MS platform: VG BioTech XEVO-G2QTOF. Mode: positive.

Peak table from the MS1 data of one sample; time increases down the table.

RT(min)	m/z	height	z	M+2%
6.11	521.196	5.3e2	1	-
6.11	640.226	2.8e2	-	-
6.11	626.217	1.1e2	-	-
6.11	207.065	1.1e2	-	-
6.11	574.241	4.3e2	-	-
6.11	609.178	4.3e2	-	-
6.11	557.208	2.6e2	-	-
6.11	646.268	2.3e2	-	-
6.11	483.237	2.3e2	-	-
6.11	647.268	1.6e2	-	-
6.11	90.506	1.3e2	-	-
6.12	538.211	5.1e2	-	-
6.12	1082.756	2.4e2	-	-
6.12	648.209	1.7e2	-	-
6.12	153.127	1.3e2	-	-
6.12	649.223	1.2e2	-	-
6.12	547.197	1.2e2	-	-
6.12	636.301	1.6e2	-	-
6.13	650.306	2.3e2	-	-
6.13	149.930	1.3e2	-	-
6.13	575.242	1.3e2	-	-
6.13	293.212	1.2e2	-	-
6.13	275.197	1.1e2	-	-
6.14	497.229	5.3e2	-	-
6.14	557.226	4.4e2	-	-
6.14	497.205	2.4e2	-	-
6.14	603.197	2.0e2	-	-
6.14	602.280	1.7e2	-	-
6.14	186.957	1.5e2	-	-
6.14	626.198	1.4e2	-	-
6.14	139.987	1.2e2	-	-
6.14	503.196	2.3e2	-	-
6.14	465.235	1.6e2	-	-
6.14	293.218	1.2e2	-	-
6.15	453.262	4.5e2	-	-
6.15	603.190	2.9e2	-	-
6.15	128.951	1.7e2	-	-
6.15	510.195	1.7e2	-	-
6.15	171.992	1.6e2	-	-
6.15	515.229	3.8e2	-	-
6.15	585.183	2.3e2	-	-
6.15	1082.744	2.2e2	-	-
6.15	130.965	2.1e2	-	-
6.15	617.296	1.9e2	-	-
6.15	558.221	1.6e2	-	-
6.15	184.982	1.5e2	-	-
6.16	400.362	3.4e2	-	-
6.16	625.261	2.6e2	1	-
6.16	510.174	2.0e2	-	-
6.16	130.048	1.2e2	-	-
6.16	110.019	3.3e2	-	-
6.16	163.037	3.1e2	-	-
6.16	449.103	2.9e2	-	-
6.16	635.322	2.8e2	-	-
6.16	453.254	2.5e2	-	-
6.16	532.248	2.5e2	-	-
6.16	111.520	1.8e2	-	-
6.16	498.219	1.6e2	-	-
6.16	648.226	1.5e2	-	-
6.16	1082.179	1.1e2	-	-
6.18	459.308	5.0e2	-	-
6.18	609.168	4.6e2	-	-
6.18	527.191	2.4e2	-	-
6.18	557.217	1.8e2	-	-
6.18	153.133	1.7e2	-	-
6.18	553.173	1.6e2	-	-
6.18	516.226	1.4e2	-	-
6.18	147.932	1.3e2	-	-
6.18	102.034	1.2e2	-	-
6.19	467.243	3.8e2	1	-
6.19	465.234	2.8e2	-	-
6.19	532.257	2.0e2	-	-
6.19	482.190	1.6e2	-	-
6.19	405.267	1.5e2	-	-
6.19	483.206	1.3e2	-	-
6.19	528.296	1.2e2	-	-
6.19	190.954	1.1e2	-	-
6.20	512.209	4.2e2	-	-
6.20	467.235	3.2e2	-	-
6.20	574.263	3.0e2	-	-
6.20	624.215	2.9e2	-	-
6.20	639.200	2.5e2	-	-
6.20	687.272	1.9e2	-	-
6.20	188.957	1.5e2	-	-
6.20	269.183	1.2e2	-	-
6.20	465.218	3.5e2	-	-
6.20	481.190	3.1e2	-	-
6.20	515.238	2.3e2	-	-
6.20	537.252	1.6e2	-	-
6.20	244.195	1.2e2	-	-
6.20	689.237	1.2e2	-	-
6.20	453.267	3.5e2	-	-
6.20	651.295	2.0e2	-	-
6.20	182.984	1.5e2	-	-
6.20	675.413	1.2e2	-	-
6.21	690.244	3.7e2	-	-
6.21	559.223	3.0e2	1	-
6.21	690.360	2.3e2	-	-
6.21	671.342	2.2e2	-	-
6.21	689.252	2.1e2	-	-
6.21	151.110	1.5e2	-	-
6.22	689.361	1.6e2	-	-
6.23	149.933	1.3e2	-	-
6.23	689.342	1.2e2	-	-
6.23	851.423	1.2e2	-	-
6.23	377.104	2.3e2	-	-
6.23	1349.491	1.8e2	-	-
6.23	287.239	1.3e2	-	-
6.24	542.216	4.0e2	-	-
6.24	648.207	2.4e2	-	-
6.24	717.270	2.2e2	-	-
6.24	646.264	2.0e2	-	-
6.24	678.235	2.0e2	-	-
6.24	624.201	1.8e2	-	-
6.24	169.977	1.7e2	-	-
6.24	419.218	1.7e2	-	-
6.24	782.123	1.4e2	-	-
6.25	386.089	4.8e2	2	-
6.25	692.246	3.9e2	-	-
6.25	523.191	3.4e2	-	-
6.25	387.086	3.1e2	-	-
6.25	719.294	2.2e2	1	-
6.25	407.104	1.7e2	2	-
6.25	407.600	1.5e2	-	-
6.25	139.987	1.5e2	-	-
6.25	164.035	1.2e2	-	-
6.25	379.336	1.2e2	-	-
6.26	677.221	5.2e2	-	-
6.26	453.259	3.8e2	-	-
6.26	385.088	2.8e2	-	-
6.26	369.115	2.5e2	-	-
6.26	646.285	2.4e2	-	-
6.26	387.083	2.1e2	-	-
6.26	1262.863	2.0e2	-	-
6.26	512.191	1.4e2	-	-
6.26	169.123	1.4e2	-	-
6.26	616.290	3.5e2	-	-
6.26	112.016	2.5e2	-	-
6.26	717.284	1.6e2	-	-
6.26	158.003	1.3e2	-	-
6.27	481.219	3.9e2	-	-
6.27	603.189	2.7e2	-	-
6.27	635.301	2.3e2	-	-
6.27	130.965	1.2e2	-	-
6.27	623.210	2.0e2	-	-
6.27	497.226	1.9e2	-	-
6.27	602.278	1.8e2	-	-
6.27	127.038	1.2e2	-	-
6.27	727.148	1.2e2	-	-
6.28	406.597	2.4e2	-	-
6.28	594.249	1.5e2	-	-
6.28	648.223	2.9e2	-	-
6.28	251.140	2.1e2	-	-
6.29	184.986	2.3e2	-	-
6.29	295.229	1.5e2	-	-
6.30	169.974	2.6e2	-	-
6.30	544.292	1.9e2	-	-
6.30	546.233	1.5e2	-	-
6.30	147.929	1.4e2	-	-
6.31	449.114	2.3e2	-	-
6.31	689.352	1.9e2	-	-
6.31	624.206	1.3e2	-	-
6.34	1070.401	4.5e2	1	-
6.34	441.295	1.8e2	-	-
6.34	303.571	1.2e2	-	-
6.34	112.018	5.4e2	-	-
6.34	128.951	1.4e2	-	-
6.35	570.229	2.8e2	-	-
6.35	527.193	1.8e2	-	-
6.35	223.166	1.6e2	-	-
6.35	197.154	1.4e2	-	-
6.36	566.145	3.0e2	-	-
6.36	203.178	2.5e2	-	-
6.36	248.238	1.7e2	-	-
6.36	393.353	3.2e2	-	-
6.36	653.253	1.8e2	-	-
6.36	660.418	1.3e2	-	-
6.36	393.363	1.1e2	-	-
6.36	148.062	1.7e2	-	-
6.36	483.190	1.6e2	-	-
6.36	111.521	1.3e2	-	-
6.37	652.263	4.1e2	-	-
6.37	603.193	2.4e2	-	-
6.37	602.290	1.5e2	-	-
6.38	517.262	3.4e2	-	-
6.38	634.320	3.2e2	-	-
6.38	188.958	2.2e2	-	-
6.38	90.505	1.2e2	-	-
6.38	287.235	2.6e2	1	-
6.38	158.004	1.8e2	-	-
6.38	449.098	1.5e2	-	-
6.38	149.932	1.5e2	-	-
6.39	110.019	3.1e2	-	-
6.39	546.239	2.2e2	-	-
6.39	459.315	2.2e2	-	-
6.39	707.348	1.7e2	-	-
6.39	653.262	1.6e2	-	-
6.39	567.157	1.5e2	-	-
6.39	530.227	2.4e2	-	-
6.39	355.100	1.1e2	-	-
6.40	530.217	3.5e2	1	-
6.40	545.289	2.5e2	-	-
6.40	251.141	2.3e2	-	-
6.40	543.187	2.0e2	-	-
6.40	130.049	1.5e2	-	-
6.40	648.208	2.8e2	-	-
6.40	111.519	2.3e2	-	-
6.40	560.297	1.7e2	-	-
6.41	616.296	3.6e2	-	-
6.41	673.275	2.6e2	-	-
6.42	164.038	2.5e2	-	-
6.42	655.256	1.6e2	1	-
6.42	147.931	1.2e2	-	-
6.43	717.341	4.2e2	-	-
6.43	276.622	4.2e2	-	-
6.43	560.279	1.6e2	-	-
6.43	197.153	1.3e2	-	-
6.43	539.215	1.2e2	-	-
6.43	566.196	1.2e2	-	-
6.43	158.966	2.8e2	-	-
6.43	471.209	1.8e2	-	-
6.43	715.326	1.3e2	-	-
6.43	482.223	1.3e2	-	-
6.43	169.121	1.2e2	-	-
6.44	676.214	3.2e2	-	-
6.44	125.059	2.3e2	-	-
6.45	589.207	4.3e2	-	-
6.45	167.142	1.1e2	-	-
6.46	626.257	3.0e2	-	-
6.46	623.208	2.8e2	-	-
6.46	691.324	1.4e2	-	-
6.46	457.178	1.1e2	-	-
6.46	691.349	2.7e2	-	-
6.46	689.290	2.4e2	-	-
6.46	626.244	2.1e2	-	-
6.46	559.210	1.8e2	-	-
6.46	158.004	1.5e2	-	-
6.46	199.182	1.4e2	-	-
6.49	443.315	2.6e2	-	-
6.49	692.384	1.3e2	-	-
6.49	711.388	1.3e2	-	-
6.49	517.227	1.3e2	-	-
6.49	591.204	1.1e2	-	-
6.49	465.224	4.1e2	-	-
6.49	541.212	3.1e2	-	-
6.49	295.227	2.3e2	-	-
6.49	163.033	1.9e2	-	-
6.49	465.234	3.3e2	-	-
6.49	691.372	2.8e2	-	-
6.49	407.296	2.5e2	-	-
6.49	581.218	2.0e2	-	-
6.49	527.204	2.0e2	-	-
6.49	127.038	1.9e2	-	-
6.49	558.268	1.6e2	-	-
6.49	293.216	1.6e2	-	-
6.49	128.951	1.4e2	-	-
6.49	355.100	1.2e2	-	-
6.50	709.370	4.7e2	-	-
6.50	163.038	3.5e2	-	-
6.50	527.187	2.7e2	-	-
6.50	529.191	5.0e2	-	-
6.50	594.263	2.3e2	-	-
6.50	542.219	2.0e2	-	-
6.50	692.362	1.7e2	-	-
6.50	186.956	1.6e2	-	-
6.50	523.204	1.6e2	-	-
6.50	277.220	3.1e2	-	-
6.50	425.299	3.0e2	-	-
6.50	626.265	2.0e2	-	-
6.50	619.320	1.9e2	-	-
6.50	655.268	1.7e2	-	-
6.51	483.197	1.3e2	-	-
6.51	656.274	1.3e2	-	-
6.51	1083.019	1.2e2	-	-
6.51	523.211	1.4e2	-	-
6.51	618.308	3.6e2	-	-
6.51	566.214	1.2e2	-	-
6.52	674.221	2.8e2	-	-
6.52	112.519	1.6e2	-	-
6.52	130.967	2.2e2	-	-
6.52	525.273	5.2e2	-	-
6.52	609.162	2.0e2	-	-
6.52	147.119	1.4e2	-	-
6.52	147.930	1.2e2	-	-
6.52	589.229	1.2e2	-	-
6.53	563.224	2.0e2	-	-
6.53	199.176	1.3e2	-	-
6.53	199.988	1.2e2	-	-
6.53	523.222	1.2e2	-	-
6.53	648.211	3.5e2	-	-
6.53	620.312	1.9e2	-	-
6.53	156.993	1.2e2	-	-
6.53	167.145	1.5e2	-	-
6.53	632.294	1.2e2	-	-
6.53	131.534	1.1e2	-	-
6.54	277.215	5.4e2	-	-
6.54	130.050	1.8e2	-	-
6.54	632.280	1.2e2	-	-
6.54	139.986	2.5e2	-	-
6.54	674.228	2.1e2	-	-
6.54	90.505	1.7e2	-	-
6.54	295.222	1.6e2	-	-
6.54	209.155	1.2e2	-	-
6.54	620.323	3.8e2	1	-
6.54	203.180	3.8e2	-	-
6.54	183.138	1.5e2	-	-
6.54	171.994	1.4e2	-	-
6.54	619.300	1.2e2	-	-
6.55	154.989	1.9e2	-	-
6.55	479.244	1.6e2	-	-
6.55	113.017	1.4e2	-	-
6.55	171.138	1.7e2	-	-
6.55	112.518	1.2e2	-	-
6.56	153.123	1.8e2	-	-
6.56	186.983	1.4e2	-	-
6.56	293.206	1.3e2	-	-
6.56	297.221	1.1e2	-	-
6.56	620.333	3.1e2	-	-
6.56	251.138	2.3e2	-	-
6.56	223.988	1.5e2	-	-
6.57	603.196	1.2e2	-	-
6.58	565.156	4.6e2	-	-
6.58	316.107	4.4e2	-	-
6.58	602.287	2.3e2	-	-
6.58	287.599	2.0e2	-	-
6.58	311.225	1.1e2	-	-
6.59	530.210	5.3e2	-	-
6.59	568.230	4.0e2	-	-
6.59	538.182	2.5e2	-	-
6.59	567.158	2.2e2	-	-
6.59	531.204	1.5e2	-	-
6.61	332.083	3.6e2	-	-
6.61	324.100	2.3e2	-	-
6.61	465.199	2.1e2	-	-
6.61	451.187	2.1e2	-	-
6.61	303.585	2.0e2	-	-
6.61	447.176	1.4e2	-	-
6.66	334.088	5.0e2	-	-
6.66	449.107	3.0e2	-	-
6.66	550.168	2.1e2	-	-
6.67	316.606	1.7e2	-	-
6.69	523.207	3.7e2	-	-
6.69	535.246	1.7e2	-	-
6.69	141.983	1.2e2	-	-
6.69	139.985	1.2e2	-	-
6.69	530.310	2.4e2	-	-
6.69	651.282	2.4e2	-	-
6.69	499.237	2.0e2	-	-
6.70	544.289	1.8e2	-	-
6.71	651.321	1.8e2	-	-
6.71	182.985	1.5e2	-	-
6.72	537.187	1.5e2	-	-
6.72	648.219	1.8e2	-	-
6.72	153.130	1.4e2	-	-
6.72	295.229	1.4e2	-	-
6.72	497.216	1.3e2	-	-
6.73	513.211	2.8e2	1	-
6.73	559.246	2.3e2	-	-
6.73	540.209	2.2e2	-	-
6.73	186.959	1.7e2	-	-
6.73	355.103	1.2e2	-	-
6.74	540.223	4.1e2	-	-
6.74	523.222	2.9e2	-	-
6.74	169.980	1.7e2	-	-
6.74	503.227	1.6e2	-	-
6.74	513.225	1.5e2	-	-
6.74	340.102	1.4e2	-	-
6.74	503.208	1.3e2	-	-
6.75	579.184	5.3e2	-	-
6.75	558.234	2.9e2	-	-
6.75	586.285	2.6e2	1	-
6.75	449.111	1.8e2	-	-
6.75	251.141	1.6e2	-	-
6.75	530.245	1.5e2	-	-
6.75	547.204	1.5e2	-	-
6.75	509.170	3.9e2	-	-
6.75	557.254	2.2e2	-	-
6.75	580.170	1.5e2	-	-
6.75	721.380	1.1e2	-	-
6.76	542.215	2.8e2	-	-
6.76	510.167	2.1e2	-	-
6.76	529.183	1.7e2	-	-
6.76	580.180	1.6e2	-	-
6.76	586.299	1.8e2	-	-
6.76	186.953	1.2e2	-	-
6.79	441.304	3.0e2	-	-
6.79	112.520	1.2e2	-	-
6.79	148.060	1.2e2	-	-
6.80	163.039	4.0e2	-	-
6.80	149.932	1.3e2	-	-
6.80	586.273	1.3e2	-	-
6.80	481.227	2.4e2	-	-
6.80	223.986	1.6e2	-	-
6.80	559.264	1.7e2	-	-
6.80	295.224	1.5e2	-	-
6.80	497.225	1.4e2	-	-
6.80	199.167	1.2e2	-	-
6.81	510.181	2.0e2	-	-
6.81	251.144	1.9e2	-	-
6.81	609.155	1.9e2	-	-
